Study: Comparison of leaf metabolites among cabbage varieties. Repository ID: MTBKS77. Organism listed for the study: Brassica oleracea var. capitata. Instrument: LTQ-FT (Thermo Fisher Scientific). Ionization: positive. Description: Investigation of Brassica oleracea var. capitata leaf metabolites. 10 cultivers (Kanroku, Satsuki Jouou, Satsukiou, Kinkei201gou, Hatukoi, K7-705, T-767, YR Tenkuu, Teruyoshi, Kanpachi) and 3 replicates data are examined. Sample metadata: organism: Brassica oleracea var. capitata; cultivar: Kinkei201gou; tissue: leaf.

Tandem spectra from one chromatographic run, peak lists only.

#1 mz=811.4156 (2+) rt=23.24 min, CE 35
666.0926:119, 680.1339:427, 680.9799:78, 722.6464:91, 723.5197:34,
728.0427:56, 736.6463:1000, 737.5067:141, 788.1434:189, 788.9438:52,
793.2476:70, 794.0715:40, 801.7751:59, 994.4290:33, 995.4405:31,
1065.4329:78, 1066.4835:49, 1164.5214:115, 1165.5371:127, 1166.5464:50,
1221.5220:60, 1222.6338:60

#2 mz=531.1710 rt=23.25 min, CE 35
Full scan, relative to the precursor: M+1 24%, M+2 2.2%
175.1000:174, 207.0863:988, 225.1271:21, 291.0790:32, 350.9979:423,
368.9749:1000

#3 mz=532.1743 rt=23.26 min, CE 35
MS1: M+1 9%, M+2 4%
175.0689:114, 176.1256:27, 207.1409:903, 208.1985:641, 292.1456:24,
351.1116:174, 352.0888:409, 369.1050:555, 370.0734:1000

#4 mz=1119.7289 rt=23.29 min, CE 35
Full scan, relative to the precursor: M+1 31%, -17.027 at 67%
885.0763:882, 1034.7910:1000

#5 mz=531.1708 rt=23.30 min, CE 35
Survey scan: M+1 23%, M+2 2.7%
175.0224:157, 207.1782:1000, 225.0985:27, 291.0878:28, 351.1767:307,
369.0930:925

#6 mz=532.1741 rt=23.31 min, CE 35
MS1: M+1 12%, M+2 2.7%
175.0474:84, 176.1497:59, 207.0563:917, 208.0564:667, 225.1172:23,
292.2951:23, 351.0479:152, 352.0765:436, 369.0013:445, 370.0974:1000

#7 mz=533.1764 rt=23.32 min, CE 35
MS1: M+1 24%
175.0446:99, 176.1145:68, 207.0339:867, 208.1140:394, 209.1386:406,
225.0032:25, 293.1728:21, 351.0083:147, 352.0308:107, 353.0201:239,
369.0096:376, 369.9963:393, 371.0915:1000

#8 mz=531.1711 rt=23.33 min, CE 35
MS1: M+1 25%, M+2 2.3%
175.1094:143, 207.1118:970, 291.1071:27, 351.0302:343, 369.0309:1000

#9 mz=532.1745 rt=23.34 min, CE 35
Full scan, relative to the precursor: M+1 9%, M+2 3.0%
175.0662:113, 176.1527:42, 207.0580:878, 208.0914:599, 292.1939:40,
334.1849:20, 351.0270:157, 352.1416:334, 369.1168:472, 370.0485:1000

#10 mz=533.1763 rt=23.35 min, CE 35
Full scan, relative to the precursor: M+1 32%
175.0924:85, 176.1220:55, 207.1080:1000, 208.1786:470, 209.0624:372,
237.0639:24, 293.2006:26, 351.0007:160, 351.9493:167, 353.0566:337,
369.0717:305, 370.0604:341, 371.0532:993, 515.2990:25

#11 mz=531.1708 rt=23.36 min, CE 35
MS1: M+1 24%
175.0319:150, 207.0868:1000, 225.1688:23, 291.1490:33, 351.0787:312,
369.0881:918

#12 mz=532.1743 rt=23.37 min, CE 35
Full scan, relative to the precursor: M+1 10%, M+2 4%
175.0558:80, 176.1656:39, 207.1217:793, 208.2160:501, 351.0347:134,
352.1453:335, 369.0615:371, 370.0692:1000

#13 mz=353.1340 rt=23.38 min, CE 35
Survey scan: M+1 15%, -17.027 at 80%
129.1008:266, 147.1187:57, 155.1533:23, 160.1875:31, 201.0732:22,
207.0815:124, 219.0406:24, 260.9887:21, 279.1574:34, 293.2820:24,
306.9617:33, 307.9479:462, 317.0578:28, 320.3348:26, 333.8973:41,
335.1550:408, 336.1434:1000, 337.0488:28

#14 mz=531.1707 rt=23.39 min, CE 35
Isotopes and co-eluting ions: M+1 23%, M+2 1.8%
175.1295:143, 207.0881:930, 291.1042:26, 351.1083:328, 368.9890:1000

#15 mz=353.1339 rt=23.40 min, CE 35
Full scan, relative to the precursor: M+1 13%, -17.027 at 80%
129.1352:509, 130.1522:42, 177.1390:30, 236.2845:21, 241.2353:29,
307.9487:366, 311.2581:37, 317.3077:27, 321.2921:59, 322.1247:27,
325.3946:37, 334.3601:159, 335.1530:341, 336.0792:1000, 344.0122:29

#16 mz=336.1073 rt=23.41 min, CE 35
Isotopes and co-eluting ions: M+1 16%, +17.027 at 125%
132.2443:21, 160.0758:1000

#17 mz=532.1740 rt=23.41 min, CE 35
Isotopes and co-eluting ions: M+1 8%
175.1187:83, 176.0391:41, 207.0904:778, 208.1769:457, 225.0313:20,
291.1844:39, 292.0934:35, 351.0647:83, 352.0233:376, 368.9833:460,
370.0497:1000, 483.2171:20

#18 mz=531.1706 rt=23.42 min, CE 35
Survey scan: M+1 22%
175.1315:186, 207.1468:1000, 291.0734:22, 351.0504:326, 369.0124:975

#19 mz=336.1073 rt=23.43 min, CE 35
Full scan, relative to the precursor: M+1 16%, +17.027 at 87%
132.1322:21, 160.1235:1000

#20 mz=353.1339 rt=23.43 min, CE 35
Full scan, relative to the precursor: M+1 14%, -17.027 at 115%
129.1683:521, 147.0460:96, 163.0883:75, 179.2138:21, 189.0289:47,
206.1364:21, 207.1864:30, 308.1881:100, 311.2766:24, 316.9891:28,
322.2790:32, 324.3305:25, 325.3428:31, 335.3152:329, 336.1651:1000,
337.0270:67, 343.7774:23

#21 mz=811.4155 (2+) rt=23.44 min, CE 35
666.1789:140, 680.1259:535, 680.9924:144, 722.6824:143, 723.4484:37,
727.8404:40, 736.3069:382, 736.9667:1000, 738.0235:60, 788.2111:206,
789.1955:52, 793.0281:36, 793.7261:63, 794.5984:38, 802.0242:78,
1065.4285:51, 1066.4565:64, 1164.5063:141, 1165.5277:159, 1166.6030:59,
1221.5321:61, 1222.5850:68

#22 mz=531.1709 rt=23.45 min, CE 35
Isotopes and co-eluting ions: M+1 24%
174.9888:154, 207.0916:862, 225.0597:24, 291.1818:39, 351.0922:317,
368.9615:1000

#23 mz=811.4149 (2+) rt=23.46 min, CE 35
308.1968:31, 439.2203:28, 665.7830:50, 666.6160:107, 680.0823:525,
681.0763:104, 722.7183:118, 727.6606:52, 736.6693:1000, 737.3952:178,
788.1868:180, 789.0530:52, 793.5273:73, 801.8067:46, 994.4018:28,
1065.4919:54, 1066.5051:61, 1164.5013:152, 1165.5673:140, 1166.5938:39,
1221.5242:60, 1222.5076:42

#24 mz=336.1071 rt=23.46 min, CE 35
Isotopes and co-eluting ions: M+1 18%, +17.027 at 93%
160.0559:1000, 295.0859:20

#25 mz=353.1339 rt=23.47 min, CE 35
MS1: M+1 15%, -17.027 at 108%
129.0987:1000, 147.1247:140, 163.1505:92, 179.0982:21, 189.1782:21,
193.1232:22, 207.1829:109, 264.3219:51, 279.1749:23, 288.9807:46,
293.1335:50, 297.7097:32, 307.2475:96, 308.0280:281, 309.2639:25,
318.1659:62, 325.3237:65, 335.2750:311, 336.1844:945, 336.9922:48,
338.0239:74

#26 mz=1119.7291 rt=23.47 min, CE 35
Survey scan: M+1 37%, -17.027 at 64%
738.7106:136, 956.8727:98, 958.3906:114, 970.9878:85, 975.7747:73,
1044.4851:1000, 1068.3308:382, 1096.5243:160

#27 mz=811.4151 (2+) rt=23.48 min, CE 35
665.8705:74, 666.5520:83, 679.8328:227, 680.5242:348, 722.6938:152,
723.5572:31, 727.6522:45, 728.6031:36, 736.6058:1000, 737.4595:176,
788.1196:156, 788.9783:61, 793.2516:66, 794.1567:40, 801.8159:57,
1065.5375:48, 1066.5897:56, 1164.6230:131, 1165.6107:111, 1166.5952:35,
1221.6547:45, 1222.6625:52

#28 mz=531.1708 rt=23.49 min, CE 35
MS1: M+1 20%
175.1237:167, 207.0370:1000, 291.1553:27, 351.0753:363, 369.0491:958

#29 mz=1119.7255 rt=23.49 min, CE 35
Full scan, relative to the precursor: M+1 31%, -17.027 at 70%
530.9183:995, 580.9708:217, 742.8011:72, 745.1802:283, 775.6161:362,
810.1904:177, 813.4376:365, 824.2118:680, 827.2483:1000, 895.0092:129,
956.6886:645, 962.8021:321, 964.2465:294, 990.1332:175, 1003.2698:233,
1020.4366:365, 1030.0579:177

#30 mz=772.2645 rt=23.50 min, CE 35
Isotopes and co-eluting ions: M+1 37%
320.8846:21, 351.0830:62, 369.0364:481, 495.1682:44, 530.8841:1000,
543.3431:20, 560.3083:25, 659.9340:44, 674.6534:33, 692.2321:24,
727.3203:44, 753.2577:21, 754.5921:38

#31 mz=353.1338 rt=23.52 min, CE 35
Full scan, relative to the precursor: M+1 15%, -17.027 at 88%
129.1725:1000, 130.0429:75, 146.9694:36, 155.1031:142, 161.1021:69,
184.1530:63, 209.1886:86, 211.2282:53, 260.3033:47, 273.2195:43,
282.0854:79, 293.2826:62, 297.2656:52, 306.8899:48, 308.0909:591,
317.2878:45, 321.3314:86, 324.9468:102, 335.1038:706, 336.1759:754,
337.1454:95, 338.2155:203

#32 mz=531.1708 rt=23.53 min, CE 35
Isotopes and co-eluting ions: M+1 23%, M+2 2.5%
175.0480:157, 207.1928:890, 291.1192:28, 351.0156:292, 368.9969:1000

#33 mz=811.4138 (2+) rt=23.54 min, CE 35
308.1934:43, 666.0474:172, 679.8191:385, 680.4675:437, 722.6086:171,
723.4449:37, 727.7770:61, 736.3632:757, 737.0958:1000, 788.1296:288,
789.0812:54, 793.1191:90, 794.0096:72, 801.7269:97, 994.4462:68,
1065.4436:98, 1066.4724:74, 1164.5737:245, 1165.5073:154, 1166.4844:55,
1221.5378:86, 1222.5559:83

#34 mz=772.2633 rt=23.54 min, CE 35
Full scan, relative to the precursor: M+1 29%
291.1058:26, 351.1211:141, 369.1278:483, 530.9289:1000, 754.4360:31

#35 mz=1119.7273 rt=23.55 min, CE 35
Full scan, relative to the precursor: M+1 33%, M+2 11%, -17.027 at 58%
372.2161:547, 600.7236:182, 668.6160:685, 845.7021:476, 956.5598:506,
957.4487:354, 1033.2681:1000

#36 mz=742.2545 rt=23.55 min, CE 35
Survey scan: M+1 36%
308.3213:260, 368.9225:183, 450.3851:244, 500.4628:215, 501.1703:387,
529.0853:135, 531.0608:1000, 541.3884:113, 561.2366:175, 577.4294:98,
579.1264:405, 612.6676:121, 616.7418:183, 632.8880:157, 656.0870:107,
680.5679:107, 693.1919:220, 695.3203:135, 698.0603:180, 706.5504:126,
727.3537:151, 732.2075:137

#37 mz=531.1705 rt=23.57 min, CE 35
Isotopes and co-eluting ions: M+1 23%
175.1556:155, 207.1008:988, 225.1604:27, 291.2144:29, 351.0875:332,
369.0034:1000

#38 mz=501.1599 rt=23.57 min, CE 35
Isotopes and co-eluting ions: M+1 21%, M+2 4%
145.0687:56, 177.1679:1000, 261.1085:23, 321.0783:295, 339.0851:958

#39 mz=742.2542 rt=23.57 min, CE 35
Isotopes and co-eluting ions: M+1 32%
339.1426:151, 369.1543:366, 421.2020:139, 481.2571:178, 500.8224:995,
501.4818:143, 531.0203:1000, 546.6362:111, 578.4767:139, 579.4396:287,
580.3238:303, 606.5211:455, 607.4297:244, 626.3896:131, 655.4302:344,
661.4062:412, 679.5860:442, 693.2061:941, 711.8967:488, 721.0291:291,
723.7525:506, 730.2418:311

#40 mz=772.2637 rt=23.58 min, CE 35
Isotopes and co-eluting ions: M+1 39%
290.9913:46, 351.0637:86, 368.9692:357, 500.9991:29, 530.8969:1000,
659.2917:22, 730.6179:35, 753.2115:39

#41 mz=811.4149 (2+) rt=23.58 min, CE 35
538.2178:34, 665.8499:82, 666.4800:145, 680.0764:656, 680.9683:156,
722.3925:84, 723.1379:92, 727.8098:74, 736.3195:693, 737.0010:1000,
737.9911:65, 788.3142:285, 793.5828:125, 801.8445:72, 994.3926:42,
1065.4631:81, 1066.5649:75, 1164.5272:198, 1165.6189:159, 1166.5220:55,
1221.6399:73, 1222.5786:65

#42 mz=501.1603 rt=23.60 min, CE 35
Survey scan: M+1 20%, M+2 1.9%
145.1290:73, 177.0757:1000, 321.0433:288, 339.0645:971

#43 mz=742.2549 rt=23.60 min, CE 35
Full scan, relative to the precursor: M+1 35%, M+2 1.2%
321.1167:108, 332.9392:54, 339.0609:314, 369.1705:63, 439.4047:68,
449.4391:182, 486.5291:46, 500.9410:1000, 513.1058:43, 530.8583:384,
534.3087:48, 551.8845:58, 561.5012:42, 607.4040:102, 655.7533:142,
666.5795:164, 684.0344:107, 687.2348:73, 693.7839:42, 706.2495:108,
721.6077:60, 722.5320:56

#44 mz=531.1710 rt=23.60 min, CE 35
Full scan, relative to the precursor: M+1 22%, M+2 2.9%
175.1780:133, 207.0952:919, 225.1308:29, 351.0048:323, 369.0598:1000

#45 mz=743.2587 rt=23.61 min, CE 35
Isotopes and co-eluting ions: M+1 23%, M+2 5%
337.1185:166, 369.0853:81, 398.7015:106, 413.2575:105, 439.3482:75,
449.0971:173, 538.2792:89, 581.2112:78, 601.6902:168, 607.3318:1000,
609.4805:461, 610.4527:82, 646.8375:643, 647.5978:167, 655.9149:805,
671.2816:138, 673.8487:166, 684.4241:372, 687.7858:112, 693.2936:936,
725.2893:136, 728.9321:350

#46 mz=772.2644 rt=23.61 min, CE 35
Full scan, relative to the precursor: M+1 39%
247.1555:24, 338.8858:41, 351.1299:154, 369.1091:470, 409.8638:20,
501.9737:23, 530.9484:1000, 659.6406:20, 736.7891:29, 749.5094:28,
754.4844:30

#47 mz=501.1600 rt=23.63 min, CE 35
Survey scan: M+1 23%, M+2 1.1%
145.0614:61, 177.1007:1000, 321.0498:267, 339.0617:935

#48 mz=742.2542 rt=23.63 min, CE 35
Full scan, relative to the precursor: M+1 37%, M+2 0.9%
207.2413:45, 310.2773:62, 321.0836:174, 339.0734:216, 445.4240:89,
457.0688:39, 500.9183:1000, 530.8940:204, 579.5568:73, 580.3097:90,
607.2157:142, 612.0267:119, 613.0338:56, 693.2985:202, 698.1599:43,
706.4263:63, 707.2112:79, 709.4286:46, 714.9935:38, 721.1525:112,
724.3627:164, 728.6157:48

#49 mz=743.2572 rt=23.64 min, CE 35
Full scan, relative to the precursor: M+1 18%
381.3882:85, 417.8152:77, 491.2299:71, 563.4951:126, 572.0173:70,
607.2678:593, 609.4069:252, 626.1751:99, 633.4576:157, 641.4019:214,
655.7916:477, 656.8143:541, 665.7677:75, 672.3911:124, 678.9391:101,
679.8015:156, 684.6579:100, 693.4288:1000, 694.4482:194, 725.4636:112,
727.6685:229, 731.2014:239

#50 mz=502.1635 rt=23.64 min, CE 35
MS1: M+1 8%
145.0348:53, 146.0243:47, 177.0300:860, 178.0273:712, 321.0067:139,
322.0705:260, 338.9966:441, 340.0759:1000

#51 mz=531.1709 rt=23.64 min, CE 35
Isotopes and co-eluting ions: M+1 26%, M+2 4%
175.0824:142, 207.1848:897, 225.2233:24, 291.1143:26, 333.1948:28,
351.0754:375, 369.0319:1000

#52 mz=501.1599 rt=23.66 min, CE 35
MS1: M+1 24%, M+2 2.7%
145.1073:56, 177.1747:1000, 261.1060:22, 321.1266:297, 339.0144:976

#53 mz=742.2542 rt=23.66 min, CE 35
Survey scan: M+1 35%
321.1380:222, 339.1061:408, 394.3580:47, 453.1545:57, 500.9886:1000,
530.8547:98, 572.4379:76, 601.8943:94, 607.3414:283, 625.3791:87,
638.4633:85, 655.8001:115, 658.8547:57, 675.2460:89, 678.8914:172,
680.5439:94, 698.3702:74, 723.8499:260, 724.6151:40, 726.8882:119,
727.7834:205, 732.5905:43

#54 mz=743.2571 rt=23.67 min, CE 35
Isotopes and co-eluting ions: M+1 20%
334.1236:74, 460.9240:69, 502.1296:67, 546.5538:80, 551.3462:66,
581.5005:270, 607.2621:861, 620.3929:89, 635.6650:194, 647.4455:82,
655.8953:665, 656.5264:199, 659.2903:232, 663.4047:105, 666.7605:310,
679.8278:68, 684.5278:187, 687.6682:217, 693.6649:1000, 694.3605:417,
723.4572:95, 732.2867:130

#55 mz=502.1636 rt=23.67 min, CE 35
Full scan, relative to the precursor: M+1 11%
145.0459:67, 146.1414:29, 177.0745:854, 178.1139:680, 261.2617:30,
321.0552:121, 322.0883:289, 339.1328:602, 340.0177:1000, 484.1867:25

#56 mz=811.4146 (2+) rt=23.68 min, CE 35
456.2100:24, 666.0864:98, 680.1014:413, 680.9001:78, 722.3369:49,
723.0229:72, 727.6981:47, 736.6031:1000, 737.4445:193, 788.2422:174,
789.1187:24, 793.1307:67, 793.9197:39, 801.7670:47, 994.4642:37,
1065.5463:67, 1066.5361:47, 1164.5012:143, 1165.5989:120, 1166.5803:39,
1221.5331:69, 1222.6554:59

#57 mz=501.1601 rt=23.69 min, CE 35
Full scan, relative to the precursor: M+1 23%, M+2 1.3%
145.0514:55, 177.0625:1000, 195.0009:24, 321.0107:303, 338.9890:957

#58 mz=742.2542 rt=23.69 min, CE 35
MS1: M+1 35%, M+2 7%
321.1522:167, 339.0708:713, 349.2890:61, 500.9073:1000, 530.8737:60,
592.0781:61, 600.5192:79, 601.4541:70, 605.9376:165, 607.1548:126,
610.1093:198, 627.4316:185, 628.4628:108, 629.2263:114, 644.4770:93,
655.7785:221, 660.9706:110, 679.1612:70, 693.2979:418, 694.3482:115,
720.0692:70, 723.7468:164

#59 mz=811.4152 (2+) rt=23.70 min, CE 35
308.1239:31, 665.8426:71, 666.6140:83, 680.1356:524, 681.0870:85,
722.4548:57, 723.0844:77, 728.3803:31, 736.6597:1000, 737.4750:238,
788.3104:208, 789.4981:33, 793.2672:103, 794.0923:44, 801.8106:55,
1065.5388:61, 1066.4731:56, 1164.5117:134, 1165.5599:153, 1166.6812:33,
1221.7031:67, 1222.6226:60

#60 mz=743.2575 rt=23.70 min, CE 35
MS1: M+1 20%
395.2105:106, 397.3428:127, 501.4673:98, 580.1839:102, 607.3891:1000,
608.3539:603, 609.2960:129, 614.7408:122, 645.4661:150, 655.9811:759,
656.6808:113, 679.9871:203, 681.2073:115, 684.6596:270, 687.6987:146,
693.7213:507, 708.9791:102, 725.2265:135, 726.6664:282, 727.7778:450,
730.5394:325, 732.2878:129

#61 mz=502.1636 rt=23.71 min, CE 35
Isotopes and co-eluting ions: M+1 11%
146.1821:27, 177.0827:749, 178.1596:688, 262.1539:29, 321.1589:107,
322.0735:258, 338.9998:426, 340.0597:1000

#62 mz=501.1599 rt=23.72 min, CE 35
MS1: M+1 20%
145.1343:52, 177.0609:896, 321.0753:302, 339.0220:1000

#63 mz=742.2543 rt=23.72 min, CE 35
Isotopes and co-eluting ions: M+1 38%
455.2377:116, 460.0744:155, 475.7944:134, 487.4996:91, 501.0854:1000,
518.1913:91, 537.6572:167, 566.3942:79, 579.6243:299, 600.6599:279,
606.4189:116, 607.2713:122, 625.2424:309, 638.7302:86, 643.5504:83,
653.4393:149, 655.8666:650, 658.2792:244, 662.1384:143, 684.0481:233,
692.6793:126, 693.4714:665
